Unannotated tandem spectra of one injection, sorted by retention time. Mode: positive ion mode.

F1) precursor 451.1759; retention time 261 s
105.029 : 44
132.079 : 77
215.114 : 47
242.131 : 67
275.102 : 66
279.103 : 141
291.103 : 999
292.104 : 197
293.119 : 53
303.105 : 121
305.116 : 52
315.105 : 49
317.084 : 145
319.099 : 72
321.117 : 72
329.119 : 76
331.102 : 64
347.127 : 53
359.124 : 107
367.096 : 82
399.123 : 97
400.132 : 43

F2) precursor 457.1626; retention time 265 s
239.202 : 39
279.102 : 30
291.101 : 77
292.101 : 29
303.103 : 21
313.087 : 21
317.082 : 32
321.112 : 29
341.081 : 71
342.086 : 26
343.094 : 999
344.098 : 287
345.101 : 50
439.149 : 23
457.165 : 126

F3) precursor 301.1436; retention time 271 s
91.050 : 522
109.101 : 544
133.089 : 693
145.095 : 723
147.088 : 470
173.100 : 626
175.111 : 902
181.103 : 425
187.109 : 909
201.126 : 589
203.146 : 529
213.135 : 656
227.145 : 596
229.152 : 753
241.192 : 813
243.179 : 641
245.088 : 820
255.197 : 544
257.195 : 507
258.187 : 447
271.203 : 999
283.207 : 470

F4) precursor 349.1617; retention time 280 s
119.078 : 22
135.118 : 49
181.121 : 216
245.115 : 53
246.116 : 26
263.126 : 999
264.128 : 147
304.055 : 30
305.136 : 300
306.137 : 47
315.106 : 21
320.074 : 41
333.049 : 153
334.052 : 30

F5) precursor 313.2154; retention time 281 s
93.069 : 30
95.088 : 35
97.064 : 25
105.068 : 34
107.082 : 52
109.101 : 64
121.099 : 35
135.111 : 29
137.097 : 27
147.106 : 19
199.141 : 18
205.206 : 24
225.161 : 43
245.107 : 27
251.202 : 18
253.189 : 26
257.228 : 53
274.119 : 33
293.188 : 26
295.193 : 19
311.180 : 21
313.214 : 999

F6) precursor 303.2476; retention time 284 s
91.050 : 68
93.064 : 38
95.086 : 29
105.068 : 122
109.099 : 108
117.069 : 108
118.077 : 39
129.068 : 32
131.083 : 227
132.084 : 31
133.099 : 999
134.102 : 156
135.115 : 39
143.084 : 54
147.114 : 76
159.115 : 38
173.131 : 79
185.133 : 70
186.135 : 29
229.159 : 39
255.214 : 30
263.203 : 49

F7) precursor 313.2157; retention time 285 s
91.048 : 151
95.086 : 173
105.063 : 141
106.066 : 53
109.095 : 83
155.100 : 111
173.129 : 173
202.077 : 64
205.098 : 75
206.116 : 60
224.153 : 83
225.169 : 55
255.206 : 75
289.176 : 96
303.104 : 89
310.140 : 77
311.193 : 175
313.215 : 999

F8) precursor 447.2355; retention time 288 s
145.061 : 97
163.115 : 102
183.097 : 91
184.108 : 104
187.140 : 84
234.151 : 84
245.102 : 97
273.087 : 97
275.099 : 106
291.099 : 999
292.107 : 221
293.147 : 117
294.147 : 102
303.095 : 141
315.231 : 175
319.091 : 104
320.090 : 86
329.130 : 86
386.177 : 93
401.222 : 113
444.333 : 254
445.273 : 99

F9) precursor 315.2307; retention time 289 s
93.069 : 32
97.102 : 24
121.096 : 35
129.065 : 25
159.110 : 34
248.092 : 47
255.137 : 32
257.217 : 72
259.077 : 46
259.160 : 30
273.092 : 46
275.226 : 32
276.083 : 55
285.233 : 29
287.058 : 27
291.100 : 282
292.098 : 27
298.200 : 37
304.078 : 40
312.208 : 31
313.223 : 64
315.230 : 999

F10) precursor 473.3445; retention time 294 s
121.064 : 44
262.100 : 44
275.109 : 112
276.114 : 90
277.116 : 46
279.103 : 351
280.107 : 286
291.101 : 987
292.104 : 277
293.117 : 71
294.120 : 47
300.079 : 46
303.107 : 304
304.110 : 140
305.109 : 89
306.091 : 45
319.094 : 71
321.115 : 282
322.117 : 90
331.103 : 64
471.265 : 60
473.345 : 999

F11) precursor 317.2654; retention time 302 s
91.050 : 80
95.080 : 213
107.085 : 110
109.097 : 97
133.099 : 80
225.214 : 50
231.081 : 43
248.080 : 134
255.202 : 41
257.222 : 144
259.075 : 86
273.092 : 108
275.073 : 181
276.079 : 153
279.105 : 40
291.103 : 999
292.109 : 124
299.252 : 107
300.270 : 72
303.102 : 48
304.072 : 128
315.239 : 107

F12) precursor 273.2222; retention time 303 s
117.067 : 113
129.064 : 67
131.083 : 66
155.082 : 52
159.115 : 43
171.116 : 57
199.044 : 44
213.037 : 46
214.037 : 115
215.035 : 394
226.045 : 45
227.040 : 110
228.039 : 108
241.064 : 76
242.065 : 241
243.068 : 740
244.070 : 166
255.069 : 58
256.072 : 43
270.103 : 141
271.099 : 999
273.224 : 85

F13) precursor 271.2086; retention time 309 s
105.070 : 185
107.086 : 147
109.100 : 200
119.084 : 276
129.068 : 171
131.082 : 194
133.100 : 217
141.070 : 161
143.087 : 132
145.099 : 129
147.079 : 919
148.079 : 143
155.088 : 254
173.125 : 133
189.129 : 340
197.132 : 188
229.164 : 366
241.072 : 259
242.069 : 140
253.192 : 155
269.104 : 422
271.208 : 999

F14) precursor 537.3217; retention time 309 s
147.070 : 82
165.049 : 86
173.055 : 63
201.057 : 91
271.211 : 63
279.102 : 74
281.250 : 63
291.103 : 739
292.111 : 264
303.102 : 97
309.111 : 279
313.100 : 69
315.114 : 76
322.111 : 79
329.118 : 78
331.092 : 183
333.117 : 63
351.129 : 67
501.303 : 319
519.315 : 999
520.315 : 294
535.360 : 152

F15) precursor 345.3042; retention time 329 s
86.056 : 198
93.059 : 45
95.083 : 999
96.086 : 48
97.094 : 101
104.067 : 307
105.080 : 69
109.098 : 182
111.113 : 58
121.098 : 48
123.113 : 95
181.125 : 56
193.164 : 51
211.145 : 48
253.255 : 92
256.156 : 59
271.270 : 211
289.268 : 61
327.287 : 659
328.289 : 156
332.052 : 55
343.267 : 51

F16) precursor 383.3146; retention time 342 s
109.100 : 59
112.074 : 65
130.988 : 68
263.135 : 61
267.276 : 100
304.285 : 59
321.312 : 51
338.331 : 122
341.177 : 47
381.299 : 77
383.312 : 999

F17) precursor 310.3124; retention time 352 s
109.100 : 75
114.097 : 61
142.126 : 77
256.279 : 74
268.279 : 41
269.280 : 45
292.302 : 43
307.153 : 112
310.312 : 999

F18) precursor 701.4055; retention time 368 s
124.088 : 8
193.088 : 6
199.037 : 8
345.110 : 7
346.113 : 6
349.110 : 6
364.130 : 7
365.128 : 6
377.188 : 18
387.145 : 7
431.115 : 10
449.123 : 46
450.117 : 19
509.326 : 6
620.407 : 16
620.926 : 6
621.423 : 9
683.392 : 11
698.463 : 18
698.960 : 17
699.410 : 21
701.404 : 999

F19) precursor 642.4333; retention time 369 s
105.068 : 28
133.081 : 31
259.246 : 25
261.133 : 24
265.102 : 29
267.270 : 34
275.163 : 25
279.158 : 42
291.101 : 25
304.092 : 35
333.187 : 26
336.258 : 22
345.115 : 24
354.336 : 23
377.216 : 28
379.123 : 22
515.303 : 23
607.440 : 23
639.413 : 35
640.414 : 52
640.904 : 28
642.427 : 999

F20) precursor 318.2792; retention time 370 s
107.070 : 24
139.075 : 28
202.076 : 28
219.074 : 34
231.084 : 31
232.087 : 34
248.084 : 144
249.091 : 67
259.079 : 102
260.083 : 55
273.083 : 29
275.078 : 55
276.077 : 134
277.081 : 32
289.094 : 45
290.120 : 36
291.101 : 999
292.103 : 122
299.101 : 24
304.073 : 115
316.098 : 33
318.277 : 24

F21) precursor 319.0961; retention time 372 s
95.078 : 53
109.098 : 59
202.081 : 75
248.083 : 226
249.085 : 63
257.232 : 39
259.086 : 83
260.079 : 57
263.102 : 45
276.081 : 155
277.084 : 76
289.083 : 73
290.103 : 104
291.104 : 999
292.111 : 243
301.097 : 48
303.095 : 53
303.314 : 64
304.076 : 107
316.094 : 76
317.291 : 60
319.094 : 120

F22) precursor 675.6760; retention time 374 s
109.096 : 120
121.096 : 103
247.230 : 88
254.248 : 118
291.098 : 214
296.297 : 112
299.247 : 142
303.100 : 165
303.309 : 190
304.311 : 196
321.311 : 669
322.322 : 103
338.339 : 999
339.350 : 350
341.079 : 88
342.090 : 87
345.110 : 88
359.090 : 87
409.118 : 103
537.486 : 493
538.486 : 93
673.471 : 186

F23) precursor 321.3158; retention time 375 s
125.062 : 84
139.069 : 75
153.088 : 138
224.089 : 78
245.088 : 100
247.078 : 115
248.088 : 206
249.097 : 138
261.088 : 144
263.077 : 93
265.252 : 82
276.084 : 386
277.119 : 75
279.100 : 133
289.091 : 73
290.085 : 158
291.101 : 999
292.104 : 324
302.077 : 80
303.104 : 166
304.082 : 169
319.100 : 289

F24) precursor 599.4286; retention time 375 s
333.169 : 30
334.173 : 7
485.305 : 6
499.332 : 9
500.340 : 8
547.359 : 12
555.437 : 9
597.414 : 15
599.430 : 999

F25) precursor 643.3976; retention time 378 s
269.106 : 22
284.085 : 28
286.101 : 31
291.103 : 307
292.106 : 77
299.105 : 38
301.116 : 33
303.101 : 48
312.080 : 43
313.083 : 35
317.119 : 189
318.124 : 37
327.104 : 242
328.104 : 101
330.088 : 221
331.088 : 44
345.113 : 999
346.115 : 176
347.120 : 23
373.102 : 89
393.163 : 35
641.439 : 40

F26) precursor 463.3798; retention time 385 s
99.040 : 90
101.017 : 71
107.083 : 183
109.098 : 60
111.041 : 139
167.105 : 144
185.133 : 50
195.112 : 81
251.117 : 58
283.263 : 43
378.295 : 46
379.282 : 999
380.285 : 90
381.290 : 45
407.359 : 65
421.289 : 98
447.043 : 63
461.336 : 83

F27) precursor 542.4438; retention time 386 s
163.120 : 109
165.087 : 158
189.094 : 121
207.100 : 144
256.266 : 619
257.271 : 144
259.169 : 625
274.282 : 193
283.265 : 170
284.289 : 504
291.101 : 305
311.295 : 717
312.294 : 193
315.263 : 104
319.090 : 173
368.804 : 150
391.318 : 294
419.352 : 121
441.805 : 109
459.332 : 265
511.323 : 150
540.533 : 999

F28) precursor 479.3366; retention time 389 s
181.127 : 26
209.112 : 26
375.285 : 55
393.299 : 999
394.302 : 266
395.309 : 44
435.308 : 345
436.312 : 114
477.384 : 34
479.338 : 250

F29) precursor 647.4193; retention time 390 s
115.039 : 243
155.026 : 171
201.035 : 210
287.205 : 321
288.210 : 161
299.265 : 210
403.320 : 164
417.300 : 610
418.305 : 193
431.362 : 189
446.358 : 260
463.370 : 164
475.384 : 703
491.373 : 999
497.281 : 246
498.308 : 189
547.357 : 303
561.454 : 917
589.427 : 207
591.361 : 293
592.362 : 189
645.461 : 368

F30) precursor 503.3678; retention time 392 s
111.071 : 36
133.103 : 31
149.092 : 31
161.092 : 40
163.122 : 24
168.073 : 26
179.106 : 24
235.103 : 32
291.101 : 27
293.141 : 68
353.249 : 23
399.253 : 41
401.367 : 35
403.321 : 24
457.282 : 58
473.366 : 47
475.378 : 51
501.355 : 172
503.364 : 999

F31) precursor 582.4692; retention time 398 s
137.091 : 361
149.088 : 220
161.093 : 333
165.084 : 531
179.106 : 744
189.098 : 234
193.078 : 290
207.102 : 765
225.112 : 999
263.165 : 439
273.146 : 276
333.170 : 567
335.184 : 248
406.333 : 290
477.397 : 524
479.381 : 255
515.419 : 276
517.450 : 425
529.378 : 879
530.405 : 312
545.402 : 269
579.405 : 248

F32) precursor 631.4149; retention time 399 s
545.377 : 999
546.384 : 398
547.388 : 67
587.385 : 86
588.389 : 50
629.459 : 25
631.420 : 125

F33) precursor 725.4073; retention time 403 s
118.120 : 70
261.110 : 77
299.188 : 75
341.086 : 124
343.094 : 999
344.096 : 471
405.294 : 226
406.306 : 73
417.273 : 102
447.293 : 66
460.305 : 87
538.346 : 104
561.458 : 77
585.688 : 89
663.442 : 100
685.438 : 87
686.445 : 70
721.828 : 83
722.122 : 87
722.517 : 81
723.537 : 66
725.407 : 106

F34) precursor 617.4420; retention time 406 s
215.033 : 157
230.050 : 105
246.127 : 78
263.124 : 87
315.118 : 87
393.303 : 199
471.373 : 159
475.350 : 127
485.328 : 305
486.355 : 108
500.352 : 511
501.349 : 331
503.366 : 77
515.344 : 85
541.457 : 999
542.460 : 534
543.461 : 174
573.363 : 92
573.468 : 108
585.419 : 420
586.420 : 337
615.427 : 239

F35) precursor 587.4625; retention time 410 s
335.184 : 12
487.380 : 8
531.365 : 6
543.473 : 50
544.481 : 17
585.445 : 54
587.464 : 999

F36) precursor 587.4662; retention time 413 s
585.452 : 999
587.464 : 267

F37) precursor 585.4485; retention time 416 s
165.089 : 8
333.167 : 15
405.295 : 5
485.361 : 17
486.363 : 6
531.368 : 6
533.379 : 22
541.456 : 6
585.450 : 999

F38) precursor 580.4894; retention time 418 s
149.089 : 194
165.085 : 168
181.052 : 238
191.101 : 132
199.157 : 104
215.142 : 168
219.109 : 106
229.163 : 150
230.153 : 111
247.173 : 186
258.159 : 122
275.163 : 153
293.179 : 124
451.337 : 911
452.340 : 142
471.305 : 329
507.405 : 999
508.409 : 295
509.409 : 176
517.458 : 350
518.473 : 132
529.387 : 360

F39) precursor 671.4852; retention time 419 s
149.094 : 50
219.173 : 37
257.152 : 86
265.181 : 65
517.460 : 999
518.465 : 387
519.464 : 82
539.443 : 71
540.444 : 32
541.460 : 78
545.456 : 30
567.439 : 538
568.441 : 213
569.448 : 57
585.448 : 649
586.449 : 245
587.453 : 44
611.466 : 171
612.470 : 70
627.457 : 91
628.461 : 55
671.486 : 251

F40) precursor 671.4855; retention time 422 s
257.158 : 340
259.142 : 167
265.179 : 96
499.381 : 103
517.461 : 999
518.465 : 583
539.437 : 119
541.465 : 141
542.449 : 88
567.437 : 988
568.442 : 474
569.456 : 149
585.447 : 935
586.449 : 360
611.468 : 355
612.469 : 215
627.463 : 193
667.781 : 177
668.466 : 112
669.430 : 307
669.927 : 304
671.482 : 811

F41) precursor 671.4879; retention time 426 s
265.173 : 66
275.174 : 70
517.461 : 342
518.462 : 129
546.456 : 52
556.427 : 52
567.438 : 190
568.458 : 75
585.452 : 535
586.458 : 182
587.473 : 73
611.484 : 108
624.408 : 66
667.457 : 49
667.793 : 548
668.128 : 737
668.467 : 267
668.792 : 89
669.118 : 72
669.445 : 293
669.939 : 307
671.488 : 999

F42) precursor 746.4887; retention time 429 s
327.080 : 50
383.141 : 82
384.143 : 27
439.205 : 283
440.207 : 71
495.264 : 999
496.269 : 322
497.271 : 53
551.328 : 635
552.332 : 265
553.328 : 45
607.391 : 271
608.396 : 123
609.399 : 37
663.450 : 54
664.458 : 28

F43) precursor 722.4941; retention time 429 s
327.077 : 28
383.139 : 42
439.203 : 132
440.205 : 27
495.263 : 443
496.268 : 166
497.266 : 25
551.331 : 308
552.332 : 100
553.332 : 30
607.391 : 149
608.391 : 69
663.455 : 26
685.434 : 999
686.441 : 216
687.443 : 30

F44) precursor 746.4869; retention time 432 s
251.042 : 45
307.105 : 34
327.077 : 55
363.171 : 23
383.144 : 96
384.139 : 25
439.199 : 317
440.205 : 96
495.262 : 999
496.270 : 328
497.275 : 43
498.661 : 24
551.328 : 681
552.331 : 377
553.329 : 45
607.391 : 335
608.396 : 138
609.398 : 60
663.450 : 51
664.463 : 43
665.459 : 26
744.872 : 20

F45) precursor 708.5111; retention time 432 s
307.107 : 36
327.081 : 51
383.142 : 80
401.939 : 30
436.939 : 33
439.200 : 318
440.194 : 57
495.265 : 999
496.271 : 332
497.277 : 58
551.329 : 880
552.328 : 335
553.340 : 52
555.441 : 59
557.455 : 34
607.393 : 461
608.390 : 220
609.401 : 48
663.457 : 174
664.465 : 65
704.508 : 39
705.503 : 74

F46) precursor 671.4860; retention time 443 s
257.155 : 999
258.159 : 183
483.388 : 176
484.394 : 111
499.341 : 102
511.380 : 538
512.382 : 227
517.467 : 279
518.465 : 139
553.432 : 139
555.410 : 169
556.409 : 105
567.442 : 879
568.445 : 572
569.448 : 173
585.447 : 887
586.451 : 312
611.464 : 298
612.470 : 191
627.461 : 205
669.438 : 164
671.485 : 474

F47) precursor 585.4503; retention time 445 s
333.170 : 7
517.466 : 10
523.314 : 8
539.434 : 9
541.461 : 160
542.466 : 92
543.467 : 10
557.463 : 14
558.008 : 6
558.462 : 7
560.361 : 6
582.356 : 6
582.869 : 16
585.453 : 999

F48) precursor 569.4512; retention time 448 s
282.291 : 9
283.249 : 11
284.300 : 32
285.299 : 13
311.291 : 16
312.321 : 24
317.171 : 40
515.355 : 8
541.466 : 14
567.173 : 8
567.450 : 17
569.454 : 999

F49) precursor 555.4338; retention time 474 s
283.282 : 37
367.804 : 28
439.817 : 62
443.800 : 45
477.829 : 38
495.854 : 30
552.620 : 53
553.333 : 83
553.842 : 101
555.436 : 999

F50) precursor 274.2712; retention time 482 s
106.083 : 77
230.257 : 50
256.263 : 205
274.271 : 999

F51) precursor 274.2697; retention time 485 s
102.084 : 58
230.256 : 47
254.248 : 151
256.263 : 271
274.269 : 999

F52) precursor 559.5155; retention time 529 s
439.876 : 12
442.829 : 23
469.328 : 15
515.320 : 30
516.364 : 12
557.358 : 16
559.520 : 999

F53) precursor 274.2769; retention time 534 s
256.267 : 138
257.275 : 56
274.278 : 999

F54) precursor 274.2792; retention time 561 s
256.271 : 122
257.273 : 101
274.283 : 999

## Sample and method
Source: Streptomyces sp. QL37
MS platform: microTOF LC
Preparation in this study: Culture extracts diluted 1:10 and analysed by microTOF LC-MS; media controls diluted 1:10 or 1:100.
This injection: medium: minimal medium (MM); genotype: empty vector pSET152
Study: Streptomyces species QL37 standards
